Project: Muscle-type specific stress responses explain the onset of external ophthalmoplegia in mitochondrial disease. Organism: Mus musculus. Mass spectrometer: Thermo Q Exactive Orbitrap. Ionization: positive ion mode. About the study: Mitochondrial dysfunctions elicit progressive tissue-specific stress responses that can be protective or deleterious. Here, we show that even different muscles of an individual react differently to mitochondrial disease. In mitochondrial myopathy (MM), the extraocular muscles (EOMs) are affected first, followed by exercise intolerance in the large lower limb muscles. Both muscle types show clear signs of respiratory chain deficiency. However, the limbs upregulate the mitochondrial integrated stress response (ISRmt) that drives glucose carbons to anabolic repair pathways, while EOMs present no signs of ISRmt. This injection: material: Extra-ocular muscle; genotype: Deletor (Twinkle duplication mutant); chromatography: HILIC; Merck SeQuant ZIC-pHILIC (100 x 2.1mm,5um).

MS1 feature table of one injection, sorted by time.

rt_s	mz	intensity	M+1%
186	82.065	5.7e5	-
186	172.116	4.4e5	-
186	110.096	4.4e5	-
186	254.115	4.4e5	-
186	141.055	4.3e5	-
186	112.087	4.2e5	-
186	99.044	4.0e5	-
186	136.076	3.5e5	-
186	106.086	3.4e5	-
186	146.060	3.3e5	-
186	262.116	3.2e5	-
186	158.081	2.9e5	-
186	87.080	2.5e5	-
186	262.165	2.5e5	-
186	172.169	2.3e5	-
186	89.071	2.2e5	-
186	91.075	2.1e5	-
186	140.143	1.5e5	-
187	343.172	1.9e6	13
187	226.084	1.4e6	-
187	116.071	4.7e5	-
187	239.079	2.4e5	-
187	224.186	2.2e5	-
187	208.133	1.8e5	-
187	145.122	1.6e5	-
188	132.102	1.1e6	-
188	159.065	4.6e5	-
188	150.112	4.3e5	-
188	146.980	3.3e5	-
188	208.097	2.4e5	-
188	383.399	2.0e5	-
188	742.498	1.9e5	-
188	137.071	1.8e5	-
188	191.103	1.5e5	-
188	163.075	1.3e5	-
188	276.144	1.3e5	-
190	322.141	1.1e6	-
190	336.070	5.0e5	-
190	168.138	1.9e5	-
191	194.085	1.3e6	-
191	110.060	8.5e5	-
191	214.090	6.3e5	-
191	105.074	3.2e5	-
191	123.040	2.3e5	-
191	90.091	2.3e5	-
191	347.225	2.2e5	-
191	136.062	2.0e5	-
191	248.212	1.6e5	-
191	229.107	1.6e5	-
191	182.165	1.6e5	-
192	86.060	5.9e5	-
192	234.077	5.0e5	-
192	139.018	3.1e5	-
192	118.082	2.6e5	-
192	84.064	2.0e5	-
192	247.173	1.7e5	-
192	120.090	1.7e5	-
192	175.116	1.3e5	-
192	201.123	1.3e5	-
192	266.159	1.1e5	-
193	224.128	1.2e6	-
193	298.097	4.4e5	-
193	257.134	2.9e5	-
193	192.174	2.6e5	-
193	142.094	1.5e5	-
194	134.081	3.6e5	-
194	139.050	3.0e5	-
194	371.315	2.6e5	-
194	227.087	1.5e5	-
194	280.139	1.1e5	-
195	113.107	3.2e5	-
195	164.067	1.6e5	-
195	193.107	1.4e5	-
195	224.121	1.0e5	-
197	358.207	2.7e5	-
197	139.123	2.7e5	-
197	189.131	2.0e5	-
197	199.073	2.0e5	-
197	244.154	1.5e5	-
197	59.073	1.5e5	-
197	210.196	1.2e5	-
198	270.097	1.3e5	-
199	69.070	1.7e6	-
200	171.065	1.0e5	-
201	213.098	7.0e5	-
201	242.100	2.4e5	-
202	250.051	6.8e5	-
202	118.091	1.7e5	-
202	230.139	1.3e5	-
202	209.078	1.2e5	-
204	170.089	2.3e5	-
204	181.017	1.6e5	-
204	205.126	1.5e5	-
204	441.332	1.5e5	-
204	257.186	1.2e5	-
204	340.348	1.0e5	-
204	270.154	9.9e4	-
205	186.058	1.4e5	-
205	195.088	1.2e5	-
205	169.076	1.1e5	-
206	123.050	4.8e5	-
206	402.212	3.9e5	-
206	176.164	3.7e5	-
206	188.100	1.9e5	-
206	59.049	1.9e5	-
206	225.131	1.6e5	-
206	225.052	1.1e5	-
206	133.065	1.1e5	-
206	219.174	9.5e4	-
207	118.123	1.2e5	-
207	420.162	1.2e5	-
207	145.097	1.1e5	-
208	211.152	1.5e5	-
208	335.170	1.2e5	-
208	199.169	1.1e5	-
208	312.201	1.1e5	-
208	210.113	1.1e5	-
208	134.060	9.4e4	-
209	378.071	3.8e5	-
209	166.107	3.6e5	-
209	353.180	1.5e5	-
209	137.071	1.2e5	-
209	208.133	1.1e5	-
209	214.107	1.1e5	-
211	255.065	1.8e5	-
211	181.018	1.7e5	-
211	164.070	1.5e5	-
211	224.057	1.3e5	-
211	212.059	1.1e5	-
211	308.170	1.0e5	-
211	235.118	9.8e4	-
212	123.050	6.8e5	-
212	123.048	2.3e5	-
212	115.070	9.7e4	-
213	361.044	1.9e5	-
213	105.055	1.2e5	-
213	98.984	1.2e5	-
213	274.165	1.1e5	-
213	334.186	1.0e5	-
213	252.144	9.9e4	-
213	219.209	9.8e4	-
213	199.037	9.7e4	-
213	187.144	9.6e4	-
213	180.069	9.6e4	-
214	201.109	7.4e5	-
214	162.058	2.1e5	-
214	73.016	1.0e5	-
215	218.222	2.3e5	-
215	198.062	1.2e5	-
215	236.149	1.0e5	-
215	252.152	9.7e4	-
216	296.207	1.3e5	-
216	227.175	1.1e5	-
218	56.050	3.4e5	-
218	149.081	2.5e5	-
218	195.076	1.8e5	-
218	224.185	1.4e5	-
218	149.060	1.1e5	-
218	250.128	1.0e5	-
218	211.144	9.6e4	-
219	303.074	9.9e5	12
219	329.005	4.7e5	-
219	196.133	1.1e5	-
219	163.075	1.1e5	-
220	197.173	1.3e5	-
220	202.168	1.1e5	-
221	102.091	6.9e5	-
221	243.088	5.5e5	-
221	311.181	1.1e5	-
221	194.081	1.0e5	-
222	273.131	1.7e5	-
222	192.069	1.3e5	-
222	408.209	9.6e4	-
223	332.185	1.4e5	-
223	78.034	1.0e5	-
223	196.118	9.3e4	-
225	248.222	4.4e5	16
225	228.232	1.3e5	-
225	244.091	1.2e5	-
225	260.149	1.0e5	-
225	261.073	9.4e4	-
226	96.044	6.0e5	-
226	202.163	1.3e5	-
226	203.176	1.2e5	-
226	113.060	1.2e5	-
226	124.097	1.1e5	-
226	230.139	1.1e5	-
226	400.244	9.7e4	-
227	123.051	9.1e5	-
227	265.069	1.3e5	-
227	309.227	1.2e5	-
227	228.159	9.6e4	-
228	204.187	2.4e5	-
228	95.060	1.3e5	-
228	123.042	1.2e5	-
228	174.022	1.0e5	-
228	247.204	9.6e4	-
229	196.170	7.2e5	-
230	327.008	4.8e5	-
230	202.170	3.8e5	-
